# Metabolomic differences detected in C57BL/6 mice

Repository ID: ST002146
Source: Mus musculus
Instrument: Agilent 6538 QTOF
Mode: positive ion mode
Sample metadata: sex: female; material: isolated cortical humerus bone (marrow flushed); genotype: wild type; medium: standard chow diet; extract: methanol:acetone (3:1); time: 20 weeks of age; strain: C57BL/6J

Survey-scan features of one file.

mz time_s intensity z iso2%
538.794 377 1.9e4 1 -
535.811 377 7.9e3 - -
538.285 379 3.3e4 1 -
111.940 381 1.2e4 - -
101.962 383 8.7e3 - -
133.928 384 1.6e4 - -
126.961 384 1.4e4 - -
107.965 386 1.3e4 - -
100.953 388 5.4e4 - -
560.300 391 2.8e4 2 -
124.963 395 2.8e4 - -
102.951 398 9.0e3 - -
111.943 399 1.2e4 - -
111.940 402 1.1e4 - -
582.814 403 1.2e4 2 -
703.569 403 8.2e3 1 19
278.074 406 7.3e3 - -
568.330 411 2.9e4 1 -
590.311 411 1.2e4 1 -
604.326 415 1.5e4 2 -
137.962 415 8.0e3 - -
546.344 417 3.3e4 1 -
524.361 418 9.2e4 1 6
544.330 418 9.9e3 - -
118.907 418 8.8e3 - -
522.348 420 1.9e4 1 -
312.021 421 9.7e3 - -
496.331 422 1.9e5 1 6
104.104 422 6.1e4 1 -
518.318 422 6.1e4 1 24
267.642 422 9.2e3 2 -
510.383 425 1.1e4 1 -
114.955 425 9.2e3 - -
508.366 426 1.9e4 1 -
626.342 428 9.9e3 1 -
482.353 430 4.9e4 1 5
504.336 430 1.4e4 1 -
260.650 430 8.8e3 - -
131.927 433 1.9e4 - -
648.352 440 6.5e3 2 -
111.943 448 7.8e3 - -
143.995 450 6.7e3 - -
115.975 455 6.9e3 - -
188.914 459 2.0e4 - -
231.905 459 6.7e3 - -
214.915 463 1.5e4 - -
230.884 465 1.2e4 - -
101.948 467 7.5e4 - -
138.097 469 3.1e4 1 -
113.961 477 1.3e4 - -
115.975 477 7.3e3 - -
238.997 477 6.9e3 - -
114.955 480 7.5e3 - -
123.962 482 6.9e3 - -
110.067 489 7.9e3 - -
122.961 500 8.4e4 - -
136.927 500 2.1e4 - -
109.940 501 8.2e4 - -
138.097 503 2.6e4 - -
114.955 509 6.4e3 - -
112.954 515 9.6e3 - -
138.097 527 2.6e4 - -
107.947 535 6.7e3 - -
118.919 541 2.1e4 - -
138.097 620 1.8e4 - -
138.101 644 1.5e4 - -
138.097 651 1.5e4 - -
100.953 702 9.1e3 - -
156.887 706 7.8e3 - -
138.101 721 1.1e4 - -
138.097 745 1.2e4 - -
138.101 782 9.6e3 - -
138.097 787 9.3e3 - -
138.101 801 1.0e4 - -
124.082 808 1.2e5 - -
124.086 824 1.1e5 - -
104.005 854 8.8e3 - -
138.101 862 7.3e3 - -
138.097 866 8.5e3 - -
138.101 884 7.1e3 - -
124.082 899 8.8e4 - -
124.086 907 8.1e4 - -
138.101 910 6.8e3 1 -
138.097 933 6.6e3 - -
113.006 1067 1.1e4 - -
120.964 1087 6.5e3 - -
106.001 1088 7.1e4 - -
140.956 1105 9.5e3 - -
120.964 1110 7.0e3 - -
131.999 1116 2.3e4 - -
112.954 1125 1.2e4 - -
141.953 1128 8.3e3 - -
120.968 1128 7.2e3 - -
181.981 1128 6.6e3 - -
107.947 1131 7.7e3 - -
104.005 1132 3.4e4 - -
194.932 1136 1.2e4 - -
110.941 1136 6.7e3 - -
120.964 1140 7.6e3 - -
122.961 1147 9.9e4 1 -
109.940 1148 9.8e4 - -
141.957 1151 9.3e3 - -
115.956 1152 9.4e3 - -
100.928 1155 6.8e3 - -
113.961 1159 1.5e4 - -
141.953 1166 9.1e3 - -
120.964 1166 6.5e3 - -
120.968 1174 6.8e3 - -
124.082 1219 1.9e4 - -
124.086 1223 1.8e4 - -
100.953 1226 8.3e3 - -
141.953 1259 7.0e3 - -
100.928 1259 6.8e3 - -
164.925 1320 1.5e4 - -
107.965 1328 4.2e4 - -
147.087 1329 1.3e4 - -
124.082 1331 1.7e6 1 -
166.128 1332 2.0e4 - -
139.104 1332 1.6e4 - -
138.097 1334 2.0e5 1 -
152.115 1335 2.8e4 1 3
217.097 1335 1.4e4 - -
437.190 1338 9.8e3 - -
243.936 1346 1.1e4 - -
217.103 1347 1.3e4 - -
184.883 1349 1.0e4 - -
284.326 1353 1.8e4 1 -
137.106 1362 1.8e4 - -
216.918 1365 2.8e4 - -
217.097 1370 1.2e4 - -
218.915 1372 9.5e3 - -
336.918 1374 8.2e3 - -
540.878 1380 9.8e3 - -
472.898 1380 8.2e3 - -
200.950 1381 1.3e4 - -
404.912 1381 8.1e3 - -
692.827 1383 1.0e4 - -
420.882 1383 1.0e4 - -
352.890 1384 8.0e3 - -
139.104 1387 6.8e3 - -
488.867 1389 7.6e3 - -
702.859 1392 1.3e4 - -
556.856 1400 8.8e3 - -
760.812 1402 9.3e3 - -
624.837 1406 7.9e3 - -
139.100 1407 7.0e3 - -
138.101 1409 5.5e4 - -
336.918 1410 8.1e3 - -
420.875 1413 9.4e3 - -
828.802 1413 8.2e3 - -
540.878 1414 9.3e3 - -
556.848 1415 8.5e3 - -
702.850 1418 2.0e4 - -
608.866 1419 1.2e4 - -
974.801 1419 1.1e4 - -
676.854 1419 8.7e3 - -
1042.790 1419 7.7e3 - -
896.785 1419 6.6e3 - -
838.824 1421 1.8e4 1 -
744.839 1422 7.1e3 - -
217.097 1433 9.5e3 - -
556.856 1433 7.0e3 - -
420.875 1437 7.8e3 - -
217.097 1449 8.6e3 - -
162.992 1474 6.9e3 - -
